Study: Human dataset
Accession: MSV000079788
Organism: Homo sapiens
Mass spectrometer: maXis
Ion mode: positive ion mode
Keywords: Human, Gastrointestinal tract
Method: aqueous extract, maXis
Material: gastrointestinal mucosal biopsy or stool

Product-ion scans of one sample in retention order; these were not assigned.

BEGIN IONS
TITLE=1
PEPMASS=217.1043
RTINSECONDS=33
93.9703 5
98.0630 8
106.0532 5
107.0586 4
108.0667 5
113.9788 5
116.0702 6
117.0703 7
120.0787 11
129.1033 8
129.1711 5
130.0945 8
131.0598 6
136.0839 5
136.9292 4
138.9580 5
141.0017 4
153.0602 5
158.9616 6
159.0970 4
168.0552 5
169.0591 5
170.9978 6
172.1408 6
173.1228 4
175.1189 9
178.0747 5
178.9299 5
180.9778 5
184.0778 8
186.9439 4
187.9127 7
191.1061 5
195.9550 5
200.1805 8
217.1038 100
END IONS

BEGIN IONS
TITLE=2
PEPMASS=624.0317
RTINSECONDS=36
477.9875 4
540.0046 11
558.0148 4
622.0287 100
END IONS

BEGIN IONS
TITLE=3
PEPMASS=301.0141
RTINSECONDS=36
107.0590 16
108.0675 35
109.0683 3
116.0688 3
129.1011 3
158.0706 4
159.0781 6
160.0834 5
168.0549 3
169.0628 5
185.0812 51
186.0886 100
187.0931 12
204.0308 12
204.1332 4
206.0294 4
219.0423 6
220.0484 3
221.0569 33
222.0591 6
223.0536 17
END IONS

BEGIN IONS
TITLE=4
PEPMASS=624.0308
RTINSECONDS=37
477.9879 5
540.0040 10
558.0145 3
622.0287 100
END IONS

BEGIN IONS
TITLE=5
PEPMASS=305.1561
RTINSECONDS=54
106.9784 10
107.9654 10
110.0720 11
110.9706 10
113.0216 9
113.8727 9
120.0789 11
136.0702 13
140.0167 9
143.1221 9
144.0105 13
145.0787 9
146.0577 23
148.0652 10
153.0626 9
159.0806 9
169.1443 9
179.0495 11
185.0788 16
188.0700 15
189.0151 10
189.0780 9
201.8598 9
202.0692 15
211.0448 9
215.7692 9
221.0244 9
223.0592 18
224.0603 11
237.0868 9
247.8670 9
256.0195 9
267.1165 9
269.0073 9
288.7249 11
305.1551 100
END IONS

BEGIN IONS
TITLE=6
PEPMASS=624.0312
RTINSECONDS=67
393.9694 3
475.9920 3
477.9871 5
540.0045 12
558.0148 4
622.0286 100
END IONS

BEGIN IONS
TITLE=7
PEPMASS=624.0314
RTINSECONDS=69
477.9875 5
540.0044 10
558.0135 4
622.0286 100
END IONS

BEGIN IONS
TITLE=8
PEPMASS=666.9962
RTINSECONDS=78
475.9921 4
477.9896 4
540.0005 10
622.0269 100
623.0319 18
END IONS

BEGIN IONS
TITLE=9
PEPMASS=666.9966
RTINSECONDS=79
245.9335 3
475.9892 3
540.0022 10
558.0117 5
622.0259 100
623.0317 15
END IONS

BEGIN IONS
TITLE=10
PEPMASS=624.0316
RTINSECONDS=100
393.9686 3
477.9869 5
540.0043 12
558.0132 5
622.0285 100
END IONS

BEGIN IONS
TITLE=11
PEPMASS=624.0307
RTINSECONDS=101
393.9687 3
475.9912 3
477.9874 5
540.0046 12
558.0140 4
622.0286 100
END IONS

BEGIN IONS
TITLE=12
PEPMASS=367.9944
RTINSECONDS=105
86.0755 11
115.0914 15
120.0963 12
129.1031 12
142.0018 11
145.0168 22
150.1575 12
158.1156 11
163.0263 54
177.0391 12
181.0378 12
183.1529 12
189.0430 53
207.0538 51
208.0896 12
211.9004 11
215.1099 11
225.0618 12
226.8723 11
232.9213 15
233.0686 55
233.9661 11
234.0695 18
237.1297 13
251.0802 35
259.0859 16
264.2232 11
277.0916 100
292.9385 11
320.1900 12
321.1216 61
321.1696 11
322.1268 16
330.1725 11
341.2366 13
363.2258 12
END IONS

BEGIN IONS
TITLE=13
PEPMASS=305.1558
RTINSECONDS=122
95.0835 9
105.0729 7
115.0850 7
116.0611 7
121.9704 7
122.0605 7
123.1125 7
130.0514 6
131.0189 7
132.0813 7
136.0769 6
140.0803 7
142.0279 7
150.9819 8
155.0166 6
155.9833 6
156.0330 6
161.8669 7
170.0945 9
173.8638 7
177.1555 7
181.0914 6
187.0037 6
190.0496 8
194.9392 7
196.9788 7
204.1400 7
217.1292 7
240.1082 7
243.1796 8
244.0203 7
255.0251 7
259.2408 9
296.1248 7
299.6895 8
305.1560 100
END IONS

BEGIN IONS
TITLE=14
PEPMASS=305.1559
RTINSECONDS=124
130.0559 7
139.9674 6
142.0327 6
146.8583 7
148.8960 5
149.1362 6
154.0652 5
159.0920 7
163.8811 5
164.9006 8
170.0659 6
171.8775 5
189.0468 5
193.8805 7
204.0037 5
207.1358 5
224.1532 6
225.0320 7
228.1768 6
237.8772 5
238.8439 5
244.2999 6
244.8812 6
245.9150 7
248.1519 5
255.0822 5
263.9100 5
264.9152 6
266.8989 6
267.1644 10
268.9422 7
280.2829 5
282.8077 6
285.1713 7
291.0670 9
305.1567 100
END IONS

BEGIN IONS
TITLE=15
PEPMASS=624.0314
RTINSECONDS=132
393.9682 3
475.9911 3
477.9878 5
540.0046 10
558.0145 3
622.0289 100
END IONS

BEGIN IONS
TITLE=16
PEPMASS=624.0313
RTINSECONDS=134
475.9918 3
477.9868 4
540.0042 12
558.0145 5
622.0284 100
END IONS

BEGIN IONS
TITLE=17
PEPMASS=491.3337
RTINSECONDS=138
76.0578 5
77.9697 5
110.0325 5
113.0703 4
124.1203 4
127.0878 5
148.0580 4
179.1560 5
183.0794 14
187.1424 7
194.0992 5
195.0225 5
201.1215 5
234.9523 5
257.1614 100
258.1640 36
267.8839 4
275.1635 6
275.8876 6
276.2377 7
279.1360 5
292.1533 6
299.8892 5
308.1378 5
310.1546 5
313.2180 4
317.1422 5
330.8304 5
331.2251 5
332.2238 5
333.2137 5
406.2216 5
414.8646 5
422.7035 5
431.1845 5
450.7770 5
END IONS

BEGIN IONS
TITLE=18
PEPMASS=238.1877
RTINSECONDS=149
86.0945 27
87.0955 10
93.9781 11
97.0846 12
106.0700 12
107.8809 9
108.0874 10
109.1003 12
113.9598 14
115.9396 12
120.0855 10
122.0979 10
124.0805 9
132.0759 11
134.8900 9
135.0977 16
144.0791 12
144.9926 10
145.0861 14
147.0704 11
151.0940 11
156.9755 11
172.1096 11
173.1100 10
174.1104 11
180.9084 9
188.1309 9
196.9455 11
198.9871 11
201.9196 9
215.9709 11
218.1683 9
220.1579 9
234.1700 13
235.1779 16
236.1813 100
END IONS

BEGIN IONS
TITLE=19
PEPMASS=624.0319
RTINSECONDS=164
477.9868 5
540.0041 10
558.0148 4
622.0281 100
END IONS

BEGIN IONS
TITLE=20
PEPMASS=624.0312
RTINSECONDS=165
477.9864 4
540.0041 11
558.0138 4
622.0286 100
END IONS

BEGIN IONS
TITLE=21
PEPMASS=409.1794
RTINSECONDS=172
116.0747 9
127.0875 8
129.1014 12
130.0808 8
135.0885 8
136.0732 13
140.0722 9
140.9969 9
151.0820 8
155.1205 8
157.0626 8
162.0895 8
167.1197 11
169.1333 11
175.9774 8
185.0915 8
185.1301 10
195.1140 8
197.1015 8
199.0711 8
201.1180 13
211.1776 9
230.1326 8
235.1168 8
239.1523 8
249.1549 8
249.9810 9
276.1615 8
306.9941 8
321.2092 11
329.2220 8
340.2056 8
352.1584 9
359.2460 15
407.2556 8
409.1819 100
END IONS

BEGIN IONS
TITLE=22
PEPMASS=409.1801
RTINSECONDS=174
102.0542 19
120.0832 20
129.1006 41
132.1063 13
136.0725 24
141.1031 14
155.0628 13
159.0879 19
169.1321 15
176.9709 14
185.0300 12
185.0970 14
189.0369 15
194.9724 12
207.1174 12
208.9880 13
209.1124 12
210.9408 12
216.1106 12
225.0956 14
241.1463 13
242.1607 12
252.1318 12
256.0799 13
277.1169 13
287.1217 21
301.1398 12
313.1333 12
339.2639 12
341.2365 24
367.0316 15
371.6922 13
385.2208 12
391.2010 14
407.1939 12
409.1808 100
END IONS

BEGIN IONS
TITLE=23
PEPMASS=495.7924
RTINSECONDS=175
110.0696 32
129.1015 19
134.9453 13
140.0779 14
161.0902 18
171.0793 14
184.1086 19
185.0934 38
189.0836 15
198.1214 14
199.1787 100
200.1819 13
203.0983 16
208.1124 15
209.0907 38
213.1223 14
227.1257 14
244.1245 25
254.1093 28
261.1516 36
272.1260 20
284.1597 17
294.1511 15
330.1808 16
330.6602 17
336.1006 14
345.1752 13
355.1552 21
371.7881 14
373.1729 14
374.2387 27
391.1727 23
398.2044 17
450.2318 23
463.1243 15
475.2821 18
END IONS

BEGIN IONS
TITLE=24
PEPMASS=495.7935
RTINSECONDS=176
110.0690 24
116.0707 25
129.1023 54
141.0654 27
162.0985 34
171.0771 25
183.1206 20
185.0912 29
187.0899 37
187.1434 35
188.1075 21
189.0876 31
190.0879 25
197.1333 34
198.1271 28
199.1048 23
199.1791 78
200.1815 33
203.0628 32
209.0924 27
226.1160 44
227.1710 37
228.1768 25
244.1284 25
249.0921 21
254.1135 29
261.1545 100
266.1188 25
272.1268 33
277.1931 22
296.1179 23
328.1602 26
347.1498 25
353.1981 21
355.1574 36
373.1662 59
END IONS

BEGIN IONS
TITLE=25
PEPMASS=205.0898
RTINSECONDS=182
67.0432 12
95.0256 11
100.9905 55
103.0209 14
104.0444 10
113.0356 13
115.0082 11
117.0337 13
118.9987 12
126.0426 22
127.8348 11
128.0687 9
129.0694 14
133.0150 11
137.0083 12
139.0512 37
140.0591 11
143.0059 11
145.0159 100
146.0223 16
150.9868 10
156.8011 10
158.1156 14
161.0081 11
161.0631 78
163.0264 27
164.0265 18
171.0394 11
173.0757 10
178.0455 10
181.0353 17
183.0778 23
185.0760 12
187.0298 17
189.0431 40
190.0441 10
END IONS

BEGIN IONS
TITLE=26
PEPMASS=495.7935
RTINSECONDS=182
116.0695 16
129.1024 53
130.0843 15
143.0791 15
147.1127 19
157.0941 21
161.0909 19
167.0785 25
171.0733 25
173.1281 22
175.1092 19
185.0911 41
187.1426 24
189.0840 22
199.1792 100
200.1846 22
203.0996 17
209.0917 16
226.1184 34
226.1559 18
227.1728 43
228.1307 17
244.1290 21
252.1698 15
254.1131 23
261.1544 79
272.1219 38
284.1581 16
286.1371 26
329.1417 16
355.1626 35
373.1677 57
391.1829 17
475.2817 21
476.2743 15
486.2587 18
END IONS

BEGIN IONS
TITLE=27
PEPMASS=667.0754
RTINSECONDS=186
64.8959 8
110.0716 16
111.0745 8
112.0874 8
129.1019 48
130.1042 12
138.0614 7
148.0586 8
165.0996 7
173.1276 25
175.1214 13
185.0910 8
201.1213 17
226.1191 11
242.1871 15
243.1971 8
249.0948 8
253.0914 13
259.0869 8
268.1180 8
299.2078 10
326.2077 9
340.1394 11
368.1187 12
505.1829 8
540.0078 14
558.0044 9
565.3235 8
611.2859 8
622.0279 100
622.2847 8
623.0321 15
628.2535 10
632.2313 9
635.3390 9
663.8654 8
END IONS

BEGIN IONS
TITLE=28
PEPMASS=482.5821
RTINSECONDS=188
101.0732 14
103.0547 19
115.0845 21
120.0795 100
129.1014 80
155.0840 17
156.1125 15
162.8065 15
175.1190 75
179.0469 18
183.1153 21
183.1485 27
187.1413 20
191.1169 21
198.0852 19
207.0969 23
209.0906 15
213.0959 15
223.0863 15
226.1144 17
240.1322 30
240.1665 29
247.0916 18
252.1667 16
261.1434 18
262.1434 14
273.1211 17
276.1782 21
298.1419 17
315.1722 15
322.9384 15
332.1904 17
373.1860 22
385.9875 14
386.2110 17
403.2275 21
END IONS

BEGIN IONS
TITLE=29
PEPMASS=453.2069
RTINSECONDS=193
102.0568 12
110.0696 36
120.0795 12
129.1028 25
136.0749 19
141.0985 18
158.0958 12
159.0945 12
160.0939 12
168.1222 12
170.0530 12
172.1043 12
174.0788 12
181.0607 12
193.0980 14
195.1252 15
196.1064 12
197.1239 14
205.0954 16
205.7566 13
212.1002 12
215.1391 12
216.0976 13
220.1241 12
245.1220 14
251.1450 16
258.1071 12
281.1588 12
283.0582 12
299.1564 13
339.1287 12
342.1737 16
351.6999 12
377.1870 14
438.2881 12
453.2072 100
END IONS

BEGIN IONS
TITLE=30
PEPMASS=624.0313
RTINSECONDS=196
477.9879 4
540.0045 11
558.0145 4
622.0287 100
END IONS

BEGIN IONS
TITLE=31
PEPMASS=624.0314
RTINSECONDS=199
393.9696 4
477.9875 5
540.0044 13
558.0148 4
622.0284 100
END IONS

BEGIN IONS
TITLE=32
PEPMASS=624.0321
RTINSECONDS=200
475.9911 3
477.9877 5
540.0043 11
558.0144 4
622.0287 100
END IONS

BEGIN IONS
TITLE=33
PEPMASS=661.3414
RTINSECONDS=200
127.0855 57
129.1010 49
141.1049 36
155.0801 71
157.0970 47
169.0944 62
171.1124 33
185.0905 40
197.1295 75
199.1061 37
201.0669 33
201.1253 44
226.1205 35
227.1029 57
239.1511 62
248.1564 55
254.1065 33
268.1276 67
272.1217 48
286.1396 53
292.1287 36
312.1522 38
323.1707 35
326.1666 54
357.2114 34
367.1978 35
397.1776 41
406.2080 34
408.2324 35
427.1649 45
468.1877 41
485.2684 100
485.7691 56
602.0153 32
628.3303 33
647.3638 47
END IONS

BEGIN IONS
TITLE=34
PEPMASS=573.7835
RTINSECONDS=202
112.0858 16
120.0792 22
127.0837 17
129.0976 32
136.0717 25
145.0898 24
157.0949 15
171.0742 17
173.0886 16
173.1235 16
175.1150 40
185.1232 15
186.1188 21
198.1167 17
199.0691 15
199.1038 28
203.0929 16
205.0911 20
207.1136 18
211.1162 18
212.1346 17
230.1434 20
268.1188 16
271.1273 14
287.1299 19
326.0743 15
327.1992 14
360.1927 15
362.1760 15
368.2119 16
377.1179 17
425.2753 20
470.1809 18
498.7163 15
572.0148 18
573.7798 100
END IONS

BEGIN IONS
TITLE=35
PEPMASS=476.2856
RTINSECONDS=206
89.0554 8
110.0639 11
120.0738 7
129.0950 12
130.0093 8
133.0795 100
134.0823 12
136.0686 10
157.0488 5
159.0680 8
177.1030 69
178.1049 7
183.1060 7
187.1022 8
197.1172 7
221.1304 20
237.1201 7
244.1253 6
254.1584 5
256.1078 5
265.1537 6
267.1252 5
283.1600 6
286.1320 6
322.9505 8
339.2055 6
353.1940 8
353.4099 5
373.9527 5
411.1715 7
415.2363 5
430.7130 5
452.2200 5
459.2580 21
460.2600 7
476.2857 5
END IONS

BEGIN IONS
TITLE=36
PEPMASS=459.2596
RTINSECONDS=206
52.9264 17
89.0562 18
110.0666 48
112.0808 16
120.0772 59
129.0966 58
130.0792 35
133.0809 100
134.0823 46
136.0707 46
155.0753 30
159.0693 19
171.1365 21
173.0844 30
173.1227 25
177.1067 71
186.1246 25
201.1184 24
210.1464 31
214.1224 17
224.0979 17
227.0929 24
230.1429 18
243.1214 17
258.1254 18
301.1933 18
311.1984 20
327.1845 17
338.1712 17
353.1313 17
363.1430 19
366.1644 19
372.7320 17
383.0797 17
404.2306 17
424.1263 17
END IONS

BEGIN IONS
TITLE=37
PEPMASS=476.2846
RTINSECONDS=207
110.0690 9
120.0720 14
129.0986 17
133.0800 100
134.0810 17
136.0687 12
157.0973 6
165.0466 8
169.0855 6
169.1256 8
172.0983 8
177.1037 78
178.1103 10
181.0888 9
191.0715 7
221.1273 6
222.1423 6
232.1324 6
235.0976 6
239.1410 10
265.1525 7
288.1421 7
309.1706 6
311.1043 6
327.1776 6
328.9640 9
356.9641 6
358.9684 10
371.2089 8
385.1708 6
415.2318 10
457.2162 6
458.2890 7
459.2544 34
460.2606 10
476.2777 6
END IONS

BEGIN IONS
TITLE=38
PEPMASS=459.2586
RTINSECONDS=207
107.0595 12
110.0649 26
116.0630 17
120.0739 24
129.0943 29
130.0617 13
130.0821 17
131.0656 26
133.0802 100
134.0836 19
136.0654 26
161.1122 15
163.0583 12
169.0903 15
171.0685 16
177.1048 61
178.0830 14
181.0850 14
185.1585 23
195.1051 21
199.0692 13
199.0983 14
209.1113 19
210.0983 14
215.1006 20
215.1327 13
224.0935 14
226.1209 16
230.1389 19
240.1216 22
322.9530 13
358.9768 19
398.2034 13
430.2155 16
445.1873 12
446.6648 16
END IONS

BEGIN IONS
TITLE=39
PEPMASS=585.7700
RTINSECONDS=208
102.0495 14
110.0647 18
113.0647 13
115.0843 12
120.0735 14
129.0949 100
136.0694 61
136.0942 14
141.0936 14
155.0737 12
157.0890 21
161.0661 24
169.0901 11
169.1267 11
173.0459 24
181.0885 12
189.0610 27
200.0933 11
217.0724 11
223.0972 12
227.0920 12
230.1394 21
240.1231 24
263.1043 11
297.1425 13
302.0867 27
306.9832 12
310.1679 11
327.1975 11
348.1005 12
373.1171 11
374.2176 13
380.1758 13
557.9885 13
559.3216 15
566.2613 12
END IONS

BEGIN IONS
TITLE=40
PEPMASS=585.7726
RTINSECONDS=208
102.0493 12
104.0472 14
113.0654 15
119.0455 8
129.0970 50
136.0699 100
137.0722 10
157.0890 20
161.0660 17
172.1058 8
173.0499 12
181.0903 9
186.0786 18
189.0612 24
190.0687 8
198.0920 8
223.0995 19
226.1098 8
227.0929 8
233.1403 9
240.1227 14
244.1193 9
245.0683 12
251.0890 13
297.1429 10
302.0829 14
317.1136 13
355.1438 8
383.1319 8
383.2083 9
412.1581 10
412.7141 11
466.2188 8
469.6979 11
469.7542 8
508.2473 8
END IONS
